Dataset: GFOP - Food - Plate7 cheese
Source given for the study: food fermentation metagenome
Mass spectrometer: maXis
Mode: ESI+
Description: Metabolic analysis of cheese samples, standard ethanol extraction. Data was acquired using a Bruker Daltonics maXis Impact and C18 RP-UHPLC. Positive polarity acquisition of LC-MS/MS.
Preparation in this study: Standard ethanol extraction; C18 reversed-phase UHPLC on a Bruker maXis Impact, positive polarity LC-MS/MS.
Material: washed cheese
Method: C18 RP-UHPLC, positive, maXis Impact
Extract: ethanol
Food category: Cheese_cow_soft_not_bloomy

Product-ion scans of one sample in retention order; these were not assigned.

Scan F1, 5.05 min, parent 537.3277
| m/z | rel. int. |
|---|---|
| 136.082 | 999 |
| 199.190 | 399 |
| 86.101 | 322 |
| 181.106 | 303 |
| 227.186 | 300 |
| 169.142 | 207 |
| 292.142 | 207 |
| 514.299 | 106 |
| 137.083 | 105 |
| 258.122 | 92 |
| 249.172 | 91 |
| 102.060 | 80 |
| 522.814 | 72 |
| 421.193 | 70 |
| 457.756 | 67 |
| 200.192 | 66 |
| 230.127 | 66 |
| 84.049 | 63 |
| 70.070 | 61 |
| 518.322 | 59 |
| 197.137 | 58 |
| 241.094 | 56 |
| 275.117 | 55 |
| 514.807 | 49 |
| 155.087 | 49 |
| 405.236 | 48 |
| 112.091 | 46 |
| 213.097 | 45 |

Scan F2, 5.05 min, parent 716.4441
| m/z | rel. int. |
|---|---|
| 365.212 | 999 |
| 478.301 | 779 |
| 292.144 | 695 |
| 688.449 | 598 |
| 188.080 | 523 |
| 205.107 | 481 |
| 393.257 | 399 |
| 211.155 | 270 |
| 689.452 | 242 |
| 479.304 | 190 |
| 402.197 | 185 |
| 393.758 | 180 |
| 86.101 | 176 |
| 159.100 | 174 |
| 366.215 | 172 |
| 183.158 | 168 |
| 242.162 | 166 |
| 347.200 | 163 |
| 110.077 | 159 |
| 450.303 | 149 |
| 452.311 | 140 |
| 420.207 | 134 |
| 199.190 | 133 |
| 251.163 | 127 |
| 293.147 | 117 |
| 324.244 | 111 |
| 575.359 | 110 |
| 216.108 | 107 |

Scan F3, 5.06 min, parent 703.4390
| m/z | rel. int. |
|---|---|
| 136.080 | 999 |
| 227.182 | 814 |
| 231.178 | 754 |
| 292.138 | 733 |
| 199.187 | 726 |
| 86.099 | 710 |
| 421.186 | 488 |
| 647.362 | 478 |
| 181.103 | 309 |
| 258.117 | 296 |
| 169.139 | 242 |
| 390.250 | 238 |
| 183.155 | 231 |
| 518.315 | 224 |
| 648.364 | 178 |
| 197.135 | 177 |
| 211.150 | 174 |
| 534.274 | 169 |
| 70.068 | 157 |
| 405.227 | 151 |
| 407.277 | 143 |
| 683.420 | 133 |
| 118.090 | 118 |
| 293.141 | 110 |
| 230.121 | 109 |
| 422.191 | 107 |
| 619.365 | 107 |
| 249.167 | 102 |

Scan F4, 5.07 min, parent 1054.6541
| m/z | rel. int. |
|---|---|
| 1054.654 | 999 |
| 647.362 | 581 |
| 292.138 | 312 |
| 227.183 | 300 |
| 421.186 | 291 |
| 441.322 | 277 |
| 518.315 | 218 |
| 648.364 | 198 |
| 136.080 | 176 |
| 199.187 | 176 |
| 534.273 | 158 |
| 390.252 | 147 |
| 258.116 | 140 |
| 939.069 | 134 |
| 956.577 | 134 |
| 939.569 | 129 |
| 843.488 | 119 |
| 619.365 | 112 |
| 995.610 | 101 |
| 996.111 | 101 |
| 407.279 | 96 |
| 730.977 | 91 |
| 211.151 | 87 |
| 405.226 | 76 |
| 940.070 | 76 |
| 324.239 | 75 |
| 231.178 | 74 |
| 442.325 | 72 |

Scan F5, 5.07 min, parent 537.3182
| m/z | rel. int. |
|---|---|
| 136.079 | 999 |
| 199.187 | 343 |
| 86.098 | 339 |
| 181.103 | 335 |
| 169.137 | 295 |
| 292.136 | 272 |
| 227.182 | 247 |
| 258.114 | 126 |
| 120.083 | 117 |
| 421.190 | 107 |
| 84.047 | 101 |
| 241.088 | 98 |
| 147.048 | 87 |
| 275.108 | 85 |
| 249.167 | 83 |
| 102.058 | 82 |
| 197.134 | 82 |
| 119.052 | 80 |
| 137.084 | 76 |
| 338.146 | 74 |
| 514.293 | 73 |
| 523.305 | 69 |
| 211.149 | 68 |
| 481.255 | 68 |
| 514.795 | 66 |
| 390.252 | 65 |
| 458.259 | 65 |
| 466.254 | 64 |

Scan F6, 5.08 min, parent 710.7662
| m/z | rel. int. |
|---|---|
| 365.205 | 999 |
| 292.138 | 876 |
| 478.292 | 643 |
| 199.187 | 624 |
| 688.435 | 552 |
| 188.076 | 538 |
| 86.099 | 519 |
| 136.079 | 509 |
| 227.184 | 416 |
| 205.103 | 401 |
| 393.249 | 397 |
| 211.151 | 349 |
| 231.177 | 276 |
| 183.154 | 274 |
| 421.186 | 222 |
| 402.189 | 200 |
| 110.075 | 185 |
| 169.140 | 160 |
| 347.193 | 156 |
| 647.362 | 154 |
| 251.161 | 149 |
| 366.208 | 132 |
| 159.096 | 129 |
| 689.436 | 128 |
| 216.105 | 126 |
| 101.074 | 122 |
| 242.156 | 121 |
| 324.242 | 119 |

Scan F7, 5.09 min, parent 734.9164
| m/z | rel. int. |
|---|---|
| 227.106 | 999 |
| 491.259 | 440 |
| 326.178 | 398 |
| 199.111 | 364 |
| 265.160 | 247 |
| 416.255 | 189 |
| 663.410 | 185 |
| 166.090 | 170 |
| 492.263 | 140 |
| 228.110 | 136 |
| 253.171 | 123 |
| 602.840 | 118 |
| 706.453 | 117 |
| 120.083 | 110 |
| 635.415 | 108 |
| 298.181 | 108 |
| 603.343 | 104 |
| 245.132 | 103 |
| 217.137 | 100 |
| 471.232 | 95 |
| 70.068 | 91 |
| 400.243 | 88 |
| 416.756 | 87 |
| 564.342 | 81 |
| 664.414 | 79 |
| 327.180 | 75 |
| 367.728 | 75 |
| 473.248 | 64 |

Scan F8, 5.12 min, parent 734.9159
| m/z | rel. int. |
|---|---|
| 227.106 | 999 |
| 199.111 | 380 |
| 491.259 | 364 |
| 326.178 | 331 |
| 265.159 | 226 |
| 663.409 | 164 |
| 416.255 | 162 |
| 166.089 | 159 |
| 228.110 | 135 |
| 253.170 | 119 |
| 492.262 | 102 |
| 706.451 | 102 |
| 120.082 | 100 |
| 217.137 | 99 |
| 245.132 | 98 |
| 471.231 | 92 |
| 70.067 | 90 |
| 635.413 | 85 |
| 298.181 | 82 |
| 602.841 | 80 |
| 400.239 | 73 |
| 327.179 | 73 |
| 603.345 | 70 |
| 664.413 | 68 |
| 564.339 | 66 |
| 367.727 | 63 |
| 416.756 | 57 |
| 200.114 | 56 |

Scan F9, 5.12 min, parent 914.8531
| m/z | rel. int. |
|---|---|
| 475.231 | 999 |
| 583.335 | 906 |
| 653.374 | 865 |
| 227.106 | 646 |
| 326.177 | 484 |
| 453.254 | 471 |
| 340.168 | 368 |
| 455.273 | 337 |
| 638.363 | 316 |
| 654.377 | 312 |
| 584.337 | 310 |
| 249.131 | 257 |
| 476.235 | 233 |
| 635.363 | 218 |
| 342.188 | 206 |
| 809.434 | 179 |
| 199.111 | 175 |
| 908.506 | 173 |
| 296.202 | 169 |
| 636.356 | 165 |
| 226.122 | 163 |
| 834.487 | 150 |
| 540.288 | 146 |
| 545.807 | 131 |
| 425.258 | 130 |
| 454.256 | 129 |
| 472.301 | 126 |
| 150.060 | 124 |

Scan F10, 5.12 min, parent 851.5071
| m/z | rel. int. |
|---|---|
| 437.211 | 999 |
| 169.137 | 736 |
| 409.215 | 644 |
| 231.174 | 606 |
| 338.141 | 599 |
| 550.297 | 349 |
| 211.148 | 344 |
| 441.312 | 320 |
| 183.152 | 263 |
| 438.217 | 256 |
| 86.098 | 226 |
| 197.133 | 208 |
| 607.319 | 180 |
| 630.854 | 164 |
| 324.233 | 164 |
| 551.298 | 142 |
| 615.880 | 126 |
| 410.220 | 125 |
| 461.280 | 123 |
| 679.379 | 108 |
| 711.412 | 105 |
| 792.460 | 102 |
| 442.315 | 99 |
| 510.811 | 97 |
| 517.821 | 90 |
| 735.920 | 88 |
| 310.219 | 86 |
| 731.468 | 83 |

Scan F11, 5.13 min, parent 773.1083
| m/z | rel. int. |
|---|---|
| 583.335 | 999 |
| 200.142 | 785 |
| 227.107 | 614 |
| 475.231 | 440 |
| 638.362 | 421 |
| 342.186 | 373 |
| 455.272 | 357 |
| 584.336 | 341 |
| 228.138 | 336 |
| 326.177 | 315 |
| 249.130 | 311 |
| 150.060 | 301 |
| 217.137 | 257 |
| 199.112 | 245 |
| 245.132 | 224 |
| 235.148 | 213 |
| 136.076 | 203 |
| 472.300 | 177 |
| 427.278 | 172 |
| 409.254 | 162 |
| 197.132 | 157 |
| 537.314 | 156 |
| 308.202 | 150 |
| 120.084 | 149 |
| 70.067 | 145 |
| 467.282 | 138 |
| 486.281 | 136 |
| 340.168 | 130 |

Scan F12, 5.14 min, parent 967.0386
| m/z | rel. int. |
|---|---|
| 583.334 | 999 |
| 475.230 | 930 |
| 227.106 | 696 |
| 638.361 | 438 |
| 326.176 | 430 |
| 455.272 | 374 |
| 584.337 | 366 |
| 235.148 | 289 |
| 887.982 | 282 |
| 342.187 | 281 |
| 888.483 | 269 |
| 296.202 | 263 |
| 249.131 | 256 |
| 263.143 | 236 |
| 217.137 | 224 |
| 197.132 | 222 |
| 199.111 | 219 |
| 908.503 | 219 |
| 245.132 | 216 |
| 809.433 | 210 |
| 476.233 | 206 |
| 537.311 | 188 |
| 756.914 | 183 |
| 308.202 | 175 |
| 409.251 | 172 |
| 340.167 | 170 |
| 136.078 | 168 |
| 888.984 | 166 |

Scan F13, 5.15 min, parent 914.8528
| m/z | rel. int. |
|---|---|
| 583.334 | 999 |
| 475.230 | 903 |
| 653.372 | 725 |
| 227.106 | 631 |
| 453.253 | 528 |
| 326.176 | 431 |
| 340.167 | 382 |
| 584.336 | 363 |
| 638.362 | 354 |
| 455.272 | 310 |
| 654.375 | 274 |
| 342.186 | 241 |
| 249.131 | 233 |
| 476.232 | 224 |
| 635.361 | 222 |
| 226.122 | 208 |
| 809.433 | 193 |
| 296.201 | 183 |
| 908.502 | 181 |
| 199.110 | 177 |
| 540.286 | 161 |
| 636.354 | 158 |
| 425.260 | 150 |
| 834.488 | 146 |
| 555.338 | 140 |
| 472.301 | 140 |
| 150.060 | 135 |
| 537.310 | 133 |

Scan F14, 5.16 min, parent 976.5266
| m/z | rel. int. |
|---|---|
| 235.148 | 999 |
| 217.137 | 719 |
| 136.078 | 715 |
| 263.143 | 602 |
| 340.168 | 570 |
| 475.230 | 540 |
| 245.133 | 531 |
| 710.047 | 371 |
| 709.712 | 323 |
| 700.373 | 306 |
| 227.107 | 304 |
| 453.254 | 267 |
| 888.482 | 264 |
| 910.991 | 261 |
| 583.334 | 254 |
| 360.198 | 251 |
| 757.414 | 251 |
| 710.380 | 248 |
| 756.914 | 244 |
| 700.871 | 240 |
| 887.982 | 235 |
| 326.177 | 232 |
| 226.122 | 229 |
| 910.740 | 229 |
| 638.360 | 216 |
| 816.447 | 184 |
| 911.246 | 178 |
| 578.307 | 174 |

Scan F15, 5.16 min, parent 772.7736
| m/z | rel. int. |
|---|---|
| 583.334 | 999 |
| 227.106 | 841 |
| 136.077 | 743 |
| 217.137 | 653 |
| 475.230 | 648 |
| 235.147 | 580 |
| 638.362 | 528 |
| 245.133 | 488 |
| 342.186 | 472 |
| 340.168 | 467 |
| 455.272 | 464 |
| 200.143 | 447 |
| 249.132 | 406 |
| 199.110 | 401 |
| 150.060 | 389 |
| 584.334 | 374 |
| 700.370 | 324 |
| 326.177 | 297 |
| 263.144 | 292 |
| 537.313 | 254 |
| 226.121 | 227 |
| 197.130 | 216 |
| 700.873 | 213 |
| 472.299 | 198 |
| 86.098 | 195 |
| 296.203 | 195 |
| 620.355 | 193 |
| 555.341 | 189 |

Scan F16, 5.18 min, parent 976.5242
| m/z | rel. int. |
|---|---|
| 235.148 | 999 |
| 217.136 | 695 |
| 263.143 | 600 |
| 136.077 | 587 |
| 475.230 | 480 |
| 340.167 | 476 |
| 245.132 | 465 |
| 710.046 | 356 |
| 709.714 | 321 |
| 227.106 | 306 |
| 700.369 | 280 |
| 756.915 | 246 |
| 700.872 | 244 |
| 453.254 | 229 |
| 360.198 | 223 |
| 710.382 | 216 |
| 638.362 | 214 |
| 583.332 | 214 |
| 910.990 | 211 |
| 757.413 | 211 |
| 888.481 | 204 |
| 326.177 | 192 |
| 816.452 | 186 |
| 578.306 | 181 |
| 226.121 | 180 |
| 887.981 | 162 |
| 236.151 | 159 |
| 634.848 | 146 |

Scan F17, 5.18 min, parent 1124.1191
| m/z | rel. int. |
|---|---|
| 475.229 | 999 |
| 583.332 | 933 |
| 227.105 | 518 |
| 326.176 | 501 |
| 1057.554 | 448 |
| 638.361 | 402 |
| 584.337 | 293 |
| 455.271 | 247 |
| 476.233 | 230 |
| 342.187 | 227 |
| 197.131 | 212 |
| 296.200 | 197 |
| 1058.561 | 190 |
| 908.498 | 185 |
| 249.129 | 185 |
| 1032.629 | 183 |
| 728.405 | 175 |
| 620.351 | 139 |
| 199.111 | 138 |
| 537.313 | 137 |
| 809.434 | 131 |
| 472.299 | 130 |
| 639.364 | 122 |
| 169.136 | 120 |
| 555.338 | 119 |
| 409.251 | 117 |
| 977.598 | 112 |
| 1059.561 | 108 |

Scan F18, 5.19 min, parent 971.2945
| m/z | rel. int. |
|---|---|
| 475.230 | 999 |
| 583.333 | 979 |
| 227.106 | 851 |
| 235.148 | 699 |
| 217.137 | 562 |
| 326.176 | 524 |
| 584.336 | 502 |
| 638.361 | 497 |
| 455.272 | 488 |
| 263.143 | 481 |
| 136.078 | 450 |
| 340.168 | 415 |
| 245.132 | 413 |
| 342.187 | 378 |
| 199.110 | 332 |
| 476.231 | 321 |
| 296.202 | 320 |
| 197.131 | 313 |
| 453.254 | 275 |
| 888.481 | 274 |
| 700.371 | 268 |
| 756.913 | 254 |
| 249.130 | 252 |
| 639.362 | 245 |
| 757.416 | 237 |
| 888.981 | 231 |
| 409.252 | 231 |
| 169.136 | 221 |

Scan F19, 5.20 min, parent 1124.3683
| m/z | rel. int. |
|---|---|
| 475.230 | 999 |
| 583.332 | 777 |
| 227.106 | 621 |
| 326.175 | 537 |
| 638.359 | 362 |
| 169.136 | 330 |
| 197.131 | 316 |
| 455.272 | 312 |
| 1057.555 | 309 |
| 584.336 | 294 |
| 441.314 | 239 |
| 476.234 | 226 |
| 1058.556 | 225 |
| 231.174 | 220 |
| 342.187 | 213 |
| 249.129 | 213 |
| 310.218 | 203 |
| 120.082 | 202 |
| 731.466 | 181 |
| 86.098 | 180 |
| 199.112 | 179 |
| 296.203 | 175 |
| 730.962 | 173 |
| 1008.894 | 172 |
| 185.168 | 168 |
| 728.403 | 161 |
| 1032.626 | 159 |
| 136.077 | 158 |

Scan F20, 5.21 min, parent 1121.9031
| m/z | rel. int. |
|---|---|
| 475.229 | 999 |
| 583.333 | 890 |
| 227.106 | 551 |
| 197.130 | 541 |
| 326.175 | 507 |
| 169.136 | 439 |
| 638.357 | 363 |
| 730.967 | 356 |
| 136.077 | 351 |
| 1057.555 | 324 |
| 310.218 | 322 |
| 584.334 | 306 |
| 455.273 | 297 |
| 213.164 | 293 |
| 441.312 | 279 |
| 185.167 | 273 |
| 120.082 | 267 |
| 340.166 | 255 |
| 421.179 | 255 |
| 731.466 | 253 |
| 453.253 | 245 |
| 1008.561 | 242 |
| 491.225 | 239 |
| 199.111 | 226 |
| 231.170 | 217 |
| 728.402 | 215 |
| 258.112 | 212 |
| 476.234 | 209 |

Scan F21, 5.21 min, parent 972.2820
| m/z | rel. int. |
|---|---|
| 475.231 | 999 |
| 235.147 | 941 |
| 227.106 | 887 |
| 217.136 | 837 |
| 136.076 | 790 |
| 583.334 | 729 |
| 340.167 | 651 |
| 263.143 | 561 |
| 326.179 | 477 |
| 638.362 | 456 |
| 245.129 | 426 |
| 360.200 | 387 |
| 296.200 | 376 |
| 197.131 | 372 |
| 455.271 | 360 |
| 700.370 | 339 |
| 249.130 | 295 |
| 342.185 | 290 |
| 226.121 | 282 |
| 476.232 | 267 |
| 409.244 | 262 |
| 887.978 | 260 |
| 308.200 | 252 |
| 584.345 | 249 |
| 888.975 | 248 |
| 908.498 | 244 |
| 710.052 | 243 |
| 888.478 | 241 |

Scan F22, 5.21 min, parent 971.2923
| m/z | rel. int. |
|---|---|
| 583.332 | 999 |
| 235.148 | 905 |
| 227.106 | 844 |
| 475.231 | 783 |
| 245.133 | 552 |
| 136.077 | 550 |
| 217.138 | 511 |
| 263.144 | 494 |
| 584.337 | 488 |
| 296.201 | 467 |
| 326.175 | 451 |
| 340.165 | 444 |
| 455.271 | 412 |
| 638.361 | 393 |
| 197.132 | 383 |
| 537.315 | 376 |
| 342.187 | 352 |
| 199.110 | 349 |
| 249.130 | 339 |
| 308.201 | 277 |
| 639.364 | 270 |
| 169.135 | 243 |
| 453.252 | 243 |
| 472.298 | 224 |
| 888.988 | 222 |
| 700.369 | 213 |
| 888.479 | 211 |
| 909.523 | 207 |

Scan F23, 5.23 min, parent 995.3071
| m/z | rel. int. |
|---|---|
| 583.333 | 999 |
| 475.229 | 963 |
| 227.106 | 755 |
| 326.175 | 531 |
| 638.361 | 431 |
| 455.271 | 406 |
| 213.163 | 368 |
| 584.336 | 296 |
| 296.202 | 294 |
| 908.501 | 271 |
| 476.229 | 270 |
| 944.524 | 247 |
| 945.023 | 245 |
| 537.312 | 244 |
| 197.131 | 238 |
| 308.201 | 229 |
| 249.129 | 226 |
| 199.111 | 224 |
| 342.188 | 211 |
| 620.353 | 187 |
| 136.078 | 183 |
| 150.060 | 179 |
| 409.251 | 174 |
| 809.434 | 171 |
| 185.168 | 171 |
| 340.166 | 165 |
| 376.230 | 160 |
| 391.240 | 157 |

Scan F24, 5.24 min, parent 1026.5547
| m/z | rel. int. |
|---|---|
| 300.196 | 999 |
| 201.126 | 757 |
| 173.131 | 322 |
| 475.231 | 311 |
| 463.262 | 240 |
| 301.199 | 216 |
| 227.106 | 184 |
| 583.333 | 170 |
| 217.136 | 152 |
| 340.164 | 138 |
| 136.078 | 126 |
| 453.251 | 116 |
| 202.129 | 112 |
| 326.173 | 112 |
| 476.232 | 105 |
| 245.131 | 101 |
| 638.364 | 100 |
| 169.137 | 96 |
| 710.047 | 95 |
| 435.269 | 92 |
| 988.545 | 89 |
| 235.148 | 88 |
| 197.133 | 88 |
| 296.203 | 86 |
| 710.380 | 83 |
| 1026.558 | 78 |
| 308.201 | 72 |
| 540.273 | 72 |

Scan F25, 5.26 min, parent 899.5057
| m/z | rel. int. |
|---|---|
| 245.117 | 999 |
| 583.331 | 302 |
| 827.442 | 225 |
| 340.167 | 197 |
| 455.271 | 141 |
| 342.187 | 140 |
| 638.359 | 127 |
| 246.119 | 123 |
| 828.441 | 109 |
| 453.253 | 108 |
| 584.331 | 102 |
| 226.121 | 83 |
| 263.143 | 76 |
| 609.351 | 73 |
| 365.223 | 69 |
| 360.194 | 67 |
| 217.136 | 65 |
| 871.483 | 65 |
| 197.132 | 63 |
| 136.079 | 58 |
| 472.298 | 58 |
| 296.200 | 55 |
| 610.353 | 55 |
| 337.227 | 53 |
| 235.145 | 52 |
| 867.980 | 52 |
| 425.257 | 51 |
| 427.274 | 49 |

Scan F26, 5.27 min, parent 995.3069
| m/z | rel. int. |
|---|---|
| 475.227 | 999 |
| 583.330 | 890 |
| 227.106 | 603 |
| 638.358 | 522 |
| 326.175 | 441 |
| 455.272 | 438 |
| 584.334 | 438 |
| 213.162 | 401 |
| 136.078 | 367 |
| 197.130 | 334 |
| 342.186 | 332 |
| 537.318 | 311 |
| 620.355 | 304 |
| 944.523 | 277 |
| 476.232 | 273 |
| 296.201 | 271 |
| 809.429 | 259 |
| 169.136 | 254 |
| 340.165 | 243 |
| 945.028 | 241 |
| 245.129 | 230 |
| 555.340 | 197 |
| 908.496 | 195 |
| 945.525 | 190 |
| 199.109 | 189 |
| 486.281 | 188 |
| 933.552 | 184 |
| 249.128 | 180 |

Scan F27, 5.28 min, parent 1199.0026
| m/z | rel. int. |
|---|---|
| 245.116 | 999 |
| 583.331 | 537 |
| 827.440 | 319 |
| 638.359 | 168 |
| 584.334 | 164 |
| 1032.624 | 154 |
| 828.446 | 143 |
| 246.119 | 119 |
| 455.271 | 119 |
| 340.166 | 99 |
| 342.185 | 83 |
| 868.477 | 80 |
| 1033.623 | 76 |
| 867.976 | 75 |
| 871.481 | 70 |
| 355.165 | 63 |
| 409.250 | 59 |
| 639.360 | 58 |
| 472.298 | 57 |
| 296.200 | 57 |
| 373.176 | 56 |
| 453.251 | 55 |
| 365.222 | 53 |
| 933.552 | 53 |
| 537.311 | 52 |
| 555.337 | 47 |
| 308.201 | 46 |
| 682.400 | 46 |

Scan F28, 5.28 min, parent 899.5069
| m/z | rel. int. |
|---|---|
| 245.117 | 999 |
| 583.332 | 390 |
| 340.165 | 251 |
| 342.187 | 187 |
| 827.445 | 166 |
| 638.358 | 150 |
| 246.117 | 138 |
| 455.274 | 134 |
| 365.220 | 134 |
| 226.121 | 124 |
| 453.251 | 111 |
| 584.333 | 107 |
| 609.352 | 107 |
| 183.150 | 103 |
| 828.445 | 103 |
| 136.078 | 100 |
| 472.300 | 99 |
| 86.098 | 97 |
| 355.163 | 84 |
| 217.135 | 77 |
| 296.202 | 74 |
| 263.143 | 72 |
| 197.128 | 61 |
| 120.082 | 60 |
| 169.138 | 60 |
| 425.259 | 59 |
| 507.268 | 59 |
| 70.067 | 57 |

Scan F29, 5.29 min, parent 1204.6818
| m/z | rel. int. |
|---|---|
| 245.117 | 999 |
| 1201.637 | 947 |
| 1200.629 | 859 |
| 639.330 | 761 |
| 883.454 | 656 |
| 638.327 | 540 |
| 326.175 | 492 |
| 884.459 | 448 |
| 583.330 | 383 |
| 1202.640 | 343 |
| 888.480 | 329 |
| 640.337 | 244 |
| 882.451 | 242 |
| 954.488 | 239 |
| 827.436 | 239 |
| 571.304 | 235 |
| 227.107 | 231 |
| 570.295 | 197 |
| 217.136 | 182 |
| 473.244 | 177 |
| 327.178 | 172 |
| 471.230 | 162 |
| 584.335 | 150 |
| 718.373 | 142 |
| 955.495 | 141 |
| 1032.621 | 140 |
| 1035.557 | 137 |
| 889.480 | 137 |

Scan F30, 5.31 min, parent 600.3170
| m/z | rel. int. |
|---|---|
| 120.082 | 999 |
| 227.105 | 311 |
| 219.151 | 273 |
| 166.088 | 200 |
| 326.174 | 199 |
| 217.136 | 196 |
| 247.146 | 188 |
| 245.131 | 173 |
| 313.158 | 153 |
| 471.230 | 123 |
| 199.110 | 100 |
| 121.085 | 89 |
| 169.099 | 70 |
| 473.245 | 63 |
| 318.184 | 63 |
| 298.178 | 59 |
| 316.168 | 55 |
| 374.175 | 53 |
| 220.155 | 50 |
| 570.299 | 48 |
| 228.107 | 48 |
| 562.308 | 41 |
| 445.250 | 38 |
| 472.230 | 38 |
| 542.269 | 37 |
| 415.238 | 35 |
| 248.150 | 34 |
| 542.296 | 32 |

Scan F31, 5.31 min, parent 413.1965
| m/z | rel. int. |
|---|---|
| 120.082 | 999 |
| 326.149 | 265 |
| 121.085 | 115 |
| 103.055 | 80 |
| 349.153 | 72 |
| 399.685 | 63 |
| 398.686 | 60 |
| 399.188 | 48 |
| 219.152 | 42 |
| 247.149 | 39 |
| 340.152 | 38 |
| 387.176 | 38 |
| 262.132 | 33 |
| 93.070 | 33 |
| 275.137 | 32 |
| 72.083 | 31 |
| 284.135 | 31 |
| 317.142 | 28 |
| 335.160 | 25 |
| 277.110 | 21 |
| 341.149 | 20 |

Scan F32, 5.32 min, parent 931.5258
| m/z | rel. int. |
|---|---|
| 231.173 | 999 |
| 245.118 | 867 |
| 649.330 | 723 |
| 143.119 | 691 |
| 233.131 | 659 |
| 136.078 | 545 |
| 779.409 | 529 |
| 211.148 | 520 |
| 197.131 | 479 |
| 441.311 | 469 |
| 183.151 | 465 |
| 86.098 | 437 |
| 258.110 | 423 |
| 261.126 | 406 |
| 613.810 | 406 |
| 722.865 | 406 |
| 169.134 | 401 |
| 649.832 | 393 |
| 583.332 | 384 |
| 779.906 | 380 |
| 835.950 | 379 |
| 836.453 | 353 |
| 120.082 | 332 |
| 734.881 | 321 |
| 723.365 | 320 |
| 292.134 | 312 |
| 864.468 | 312 |
| 614.317 | 311 |

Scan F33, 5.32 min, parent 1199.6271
| m/z | rel. int. |
|---|---|
| 1199.629 | 999 |
| 638.327 | 998 |
| 882.451 | 818 |
| 326.175 | 505 |
| 639.329 | 383 |
| 883.454 | 382 |
| 887.477 | 343 |
| 570.299 | 292 |
| 471.230 | 267 |
| 953.487 | 250 |
| 473.244 | 243 |
| 227.106 | 240 |
| 245.127 | 177 |
| 888.481 | 164 |
| 788.410 | 157 |
| 562.310 | 157 |
| 717.369 | 154 |
| 1034.548 | 144 |
| 884.457 | 141 |
| 954.493 | 128 |
| 217.136 | 124 |
| 247.147 | 111 |
| 641.336 | 101 |
| 318.185 | 99 |
| 415.239 | 99 |
| 534.316 | 98 |
| 640.333 | 98 |
| 316.167 | 92 |

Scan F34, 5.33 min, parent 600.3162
| m/z | rel. int. |
|---|---|
| 120.082 | 999 |
| 227.105 | 323 |
| 219.151 | 240 |
| 166.088 | 219 |
| 326.173 | 195 |
| 247.147 | 179 |
| 245.131 | 168 |
| 313.155 | 143 |
| 217.136 | 137 |
| 199.110 | 107 |
| 169.099 | 92 |
| 318.185 | 77 |
| 471.229 | 76 |
| 121.087 | 75 |
| 570.297 | 70 |
| 298.177 | 59 |
| 374.174 | 51 |
| 473.241 | 50 |
| 542.256 | 49 |
| 316.169 | 48 |
| 415.237 | 46 |
| 314.154 | 40 |
| 220.156 | 38 |
| 562.303 | 37 |
| 296.164 | 36 |
| 472.226 | 36 |
| 327.174 | 35 |
| 445.247 | 34 |

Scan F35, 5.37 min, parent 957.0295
| m/z | rel. int. |
|---|---|
| 475.227 | 999 |
| 583.329 | 871 |
| 227.105 | 638 |
| 340.165 | 591 |
| 326.174 | 422 |
| 638.357 | 356 |
| 584.334 | 333 |
| 455.268 | 300 |
| 453.250 | 296 |
| 933.551 | 296 |
| 867.974 | 286 |
| 249.129 | 267 |
| 809.428 | 260 |
| 868.473 | 255 |
| 908.496 | 247 |
| 871.482 | 238 |
| 476.229 | 233 |
| 342.185 | 221 |
| 365.222 | 218 |
| 226.120 | 215 |
| 199.109 | 202 |
| 245.131 | 184 |
| 834.481 | 180 |
| 360.196 | 180 |
| 296.199 | 178 |
| 609.345 | 178 |
| 150.060 | 166 |
| 263.142 | 161 |

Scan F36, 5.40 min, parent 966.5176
| m/z | rel. int. |
|---|---|
| 340.164 | 999 |
| 475.227 | 898 |
| 227.105 | 857 |
| 583.331 | 717 |
| 326.174 | 634 |
| 453.250 | 519 |
| 217.136 | 493 |
| 365.222 | 492 |
| 245.130 | 488 |
| 226.121 | 459 |
| 235.146 | 439 |
| 263.141 | 434 |
| 609.346 | 348 |
| 871.479 | 321 |
| 638.357 | 314 |
| 455.269 | 313 |
| 337.226 | 305 |
| 360.194 | 299 |
| 342.184 | 285 |
| 584.335 | 263 |
| 249.129 | 263 |
| 507.267 | 261 |
| 136.077 | 257 |
| 199.109 | 256 |
| 709.705 | 240 |
| 710.040 | 239 |
| 425.254 | 237 |
| 868.472 | 233 |

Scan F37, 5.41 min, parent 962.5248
| m/z | rel. int. |
|---|---|
| 475.226 | 999 |
| 583.330 | 911 |
| 340.165 | 812 |
| 227.105 | 793 |
| 326.175 | 579 |
| 638.358 | 451 |
| 453.250 | 415 |
| 455.268 | 375 |
| 249.130 | 354 |
| 365.224 | 332 |
| 226.121 | 331 |
| 584.332 | 320 |
| 217.136 | 315 |
| 871.478 | 315 |
| 609.344 | 310 |
| 245.130 | 308 |
| 263.141 | 292 |
| 235.146 | 281 |
| 868.476 | 281 |
| 342.184 | 271 |
| 867.971 | 267 |
| 296.198 | 252 |
| 476.228 | 251 |
| 933.548 | 249 |
| 360.195 | 230 |
| 537.308 | 218 |
| 199.109 | 214 |
| 337.226 | 214 |

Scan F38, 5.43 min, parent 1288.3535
| m/z | rel. int. |
|---|---|
| 475.226 | 999 |
| 583.330 | 356 |
| 326.174 | 317 |
| 227.104 | 303 |
| 476.229 | 282 |
| 1057.555 | 257 |
| 638.357 | 177 |
| 1058.552 | 163 |
| 360.195 | 142 |
| 1288.349 | 140 |
| 340.166 | 132 |
| 263.141 | 131 |
| 584.334 | 129 |
| 245.130 | 125 |
| 1032.619 | 114 |
| 1056.576 | 101 |
| 871.480 | 100 |
| 603.285 | 99 |
| 455.269 | 95 |
| 1282.697 | 94 |
| 217.135 | 90 |
| 477.228 | 88 |
| 365.221 | 88 |
| 409.248 | 86 |
| 1059.553 | 79 |
| 867.974 | 78 |
| 507.265 | 77 |
| 342.186 | 75 |

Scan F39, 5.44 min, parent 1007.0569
| m/z | rel. int. |
|---|---|
| 583.329 | 999 |
| 475.226 | 992 |
| 227.105 | 761 |
| 326.173 | 559 |
| 300.193 | 541 |
| 340.164 | 458 |
| 638.356 | 428 |
| 453.248 | 403 |
| 201.124 | 370 |
| 584.331 | 344 |
| 342.184 | 318 |
| 455.269 | 283 |
| 463.258 | 270 |
| 476.229 | 252 |
| 933.546 | 250 |
| 249.129 | 246 |
| 809.425 | 205 |
| 199.109 | 201 |
| 197.130 | 190 |
| 908.496 | 189 |
| 150.059 | 176 |
| 968.526 | 175 |
| 226.120 | 172 |
| 296.199 | 169 |
| 639.358 | 164 |
| 365.221 | 163 |
| 537.305 | 163 |
| 968.026 | 156 |

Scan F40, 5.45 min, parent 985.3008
| m/z | rel. int. |
|---|---|
| 583.328 | 999 |
| 475.225 | 965 |
| 227.104 | 654 |
| 340.164 | 588 |
| 326.174 | 413 |
| 453.250 | 398 |
| 584.331 | 337 |
| 638.354 | 334 |
| 455.268 | 334 |
| 809.424 | 261 |
| 342.183 | 251 |
| 249.128 | 245 |
| 476.229 | 241 |
| 226.122 | 239 |
| 908.492 | 236 |
| 925.013 | 229 |
| 620.346 | 216 |
| 376.225 | 206 |
| 296.200 | 205 |
| 213.161 | 204 |
| 933.546 | 204 |
| 365.221 | 193 |
| 924.510 | 189 |
| 199.107 | 181 |
| 609.343 | 162 |
| 136.075 | 152 |
| 197.129 | 142 |
| 217.136 | 140 |

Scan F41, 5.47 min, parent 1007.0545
| m/z | rel. int. |
|---|---|
| 475.225 | 999 |
| 583.328 | 933 |
| 227.104 | 720 |
| 300.192 | 630 |
| 340.165 | 533 |
| 326.173 | 491 |
| 453.249 | 370 |
| 638.357 | 367 |
| 455.268 | 364 |
| 201.124 | 341 |
| 584.332 | 331 |
| 342.182 | 277 |
| 476.228 | 263 |
| 249.127 | 260 |
| 199.109 | 245 |
| 933.548 | 236 |
| 968.529 | 233 |
| 809.424 | 231 |
| 463.259 | 213 |
| 908.492 | 205 |
| 226.120 | 201 |
| 296.199 | 187 |
| 968.024 | 173 |
| 639.357 | 172 |
| 365.222 | 160 |
| 707.381 | 157 |
| 197.129 | 155 |
| 245.130 | 151 |

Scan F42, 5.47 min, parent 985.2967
| m/z | rel. int. |
|---|---|
| 475.226 | 999 |
| 583.327 | 929 |
| 227.104 | 624 |
| 340.163 | 555 |
| 326.172 | 519 |
| 584.331 | 387 |
| 638.354 | 342 |
| 455.270 | 323 |
| 453.247 | 314 |
| 476.228 | 305 |
| 933.545 | 264 |
| 199.110 | 259 |
| 296.198 | 254 |
| 226.119 | 240 |
| 809.421 | 237 |
| 620.346 | 221 |
| 908.494 | 208 |
| 213.158 | 205 |
| 376.226 | 204 |
| 197.130 | 201 |
| 249.127 | 192 |
| 342.180 | 187 |
| 472.296 | 180 |
| 365.220 | 178 |
| 409.249 | 170 |
| 136.076 | 167 |
| 736.905 | 167 |
| 924.518 | 164 |

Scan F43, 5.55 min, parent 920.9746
| m/z | rel. int. |
|---|---|
| 245.114 | 999 |
| 489.238 | 160 |
| 246.116 | 113 |
| 326.171 | 110 |
| 227.103 | 92 |
| 217.132 | 83 |
| 120.081 | 73 |
| 490.243 | 61 |
| 473.240 | 60 |
| 392.188 | 59 |
| 318.178 | 56 |
| 560.271 | 55 |
| 491.251 | 53 |
| 247.145 | 53 |
| 471.227 | 50 |
| 570.290 | 50 |
| 316.167 | 43 |
| 717.364 | 37 |
| 562.303 | 34 |
| 219.150 | 31 |
| 788.405 | 30 |
| 719.378 | 28 |
| 298.173 | 27 |
| 641.337 | 27 |
| 169.097 | 27 |
| 542.270 | 27 |
| 887.471 | 26 |
| 561.276 | 24 |

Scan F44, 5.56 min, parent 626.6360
| m/z | rel. int. |
|---|---|
| 623.035 | 999 |
| 624.037 | 645 |
| 541.010 | 139 |
| 120.081 | 86 |
| 625.037 | 74 |
| 622.036 | 64 |
| 559.028 | 56 |
| 456.988 | 52 |
| 478.997 | 47 |
| 542.016 | 44 |
| 219.153 | 39 |
| 560.027 | 35 |
| 217.132 | 34 |
| 476.997 | 31 |
| 477.989 | 31 |
| 331.954 | 29 |
| 540.007 | 26 |
| 393.971 | 22 |
| 394.970 | 22 |
| 415.979 | 21 |
| 247.150 | 21 |
| 457.996 | 20 |
| 479.992 | 20 |

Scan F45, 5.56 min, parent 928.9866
| m/z | rel. int. |
|---|---|
| 245.113 | 999 |
| 489.239 | 250 |
| 217.136 | 167 |
| 246.119 | 157 |
| 560.277 | 110 |
| 120.081 | 109 |
| 490.240 | 94 |
| 219.148 | 85 |
| 326.172 | 83 |
| 227.104 | 80 |
| 247.146 | 74 |
| 808.901 | 74 |
| 248.147 | 71 |
| 86.098 | 65 |
| 318.181 | 60 |
| 471.219 | 60 |
| 473.243 | 60 |
| 136.075 | 58 |
| 70.066 | 55 |
| 773.382 | 54 |
| 169.098 | 49 |
| 231.168 | 49 |
| 465.240 | 47 |
| 772.878 | 44 |
| 141.104 | 43 |
| 323.174 | 42 |
| 394.212 | 41 |
| 491.258 | 40 |

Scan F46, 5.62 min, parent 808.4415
| m/z | rel. int. |
|---|---|
| 247.145 | 999 |
| 217.134 | 754 |
| 219.148 | 751 |
| 120.080 | 475 |
| 527.793 | 472 |
| 649.851 | 456 |
| 650.354 | 396 |
| 318.181 | 378 |
| 528.292 | 370 |
| 245.129 | 321 |
| 685.873 | 285 |
| 326.173 | 268 |
| 685.372 | 264 |
| 169.097 | 244 |
| 650.842 | 197 |
| 808.447 | 193 |
| 686.382 | 175 |
| 729.409 | 163 |
| 227.101 | 158 |
| 248.143 | 155 |
| 528.793 | 152 |
| 316.166 | 151 |
| 220.152 | 141 |
| 211.140 | 134 |
| 141.101 | 112 |
| 415.236 | 111 |
| 601.326 | 103 |
| 562.302 | 101 |

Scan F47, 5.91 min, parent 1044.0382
| m/z | rel. int. |
|---|---|
| 491.250 | 999 |
| 227.102 | 585 |
| 326.170 | 581 |
| 735.373 | 389 |
| 471.222 | 317 |
| 492.254 | 269 |
| 570.292 | 200 |
| 1034.534 | 182 |
| 245.127 | 181 |
| 806.407 | 174 |
| 736.373 | 167 |
| 217.132 | 140 |
| 265.154 | 137 |
| 473.238 | 129 |
| 199.106 | 117 |
| 298.175 | 99 |
| 807.415 | 98 |
| 1035.539 | 94 |
| 887.466 | 92 |
| 542.265 | 89 |
| 327.174 | 88 |
| 641.331 | 86 |
| 562.302 | 85 |
| 247.143 | 82 |
| 472.228 | 81 |
| 571.296 | 78 |
| 318.180 | 76 |
| 219.150 | 73 |

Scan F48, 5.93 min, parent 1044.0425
| m/z | rel. int. |
|---|---|
| 491.249 | 999 |
| 227.102 | 813 |
| 326.171 | 699 |
| 735.370 | 359 |
| 471.224 | 340 |
| 492.254 | 263 |
| 570.292 | 259 |
| 806.408 | 223 |
| 217.134 | 199 |
| 265.155 | 189 |
| 245.129 | 178 |
| 199.107 | 167 |
| 736.374 | 154 |
| 1034.538 | 145 |
| 247.143 | 140 |
| 298.175 | 137 |
| 473.239 | 135 |
| 327.175 | 128 |
| 717.362 | 112 |
| 120.080 | 111 |
| 472.226 | 104 |
| 562.305 | 104 |
| 641.329 | 103 |
| 887.467 | 103 |
| 318.180 | 95 |
| 228.105 | 92 |
| 316.165 | 88 |
| 542.263 | 86 |

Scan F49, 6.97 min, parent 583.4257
| m/z | rel. int. |
|---|---|
| 329.199 | 999 |
| 347.211 | 744 |
| 311.189 | 578 |
| 348.213 | 179 |
| 330.200 | 178 |
| 583.423 | 175 |
| 293.177 | 151 |
| 312.190 | 134 |
| 327.185 | 41 |
| 329.125 | 40 |

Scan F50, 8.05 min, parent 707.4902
| m/z | rel. int. |
|---|---|
| 707.491 | 999 |
| 291.236 | 33 |

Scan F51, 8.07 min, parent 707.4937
| m/z | rel. int. |
|---|---|
| 707.491 | 999 |
| 644.000 | 43 |
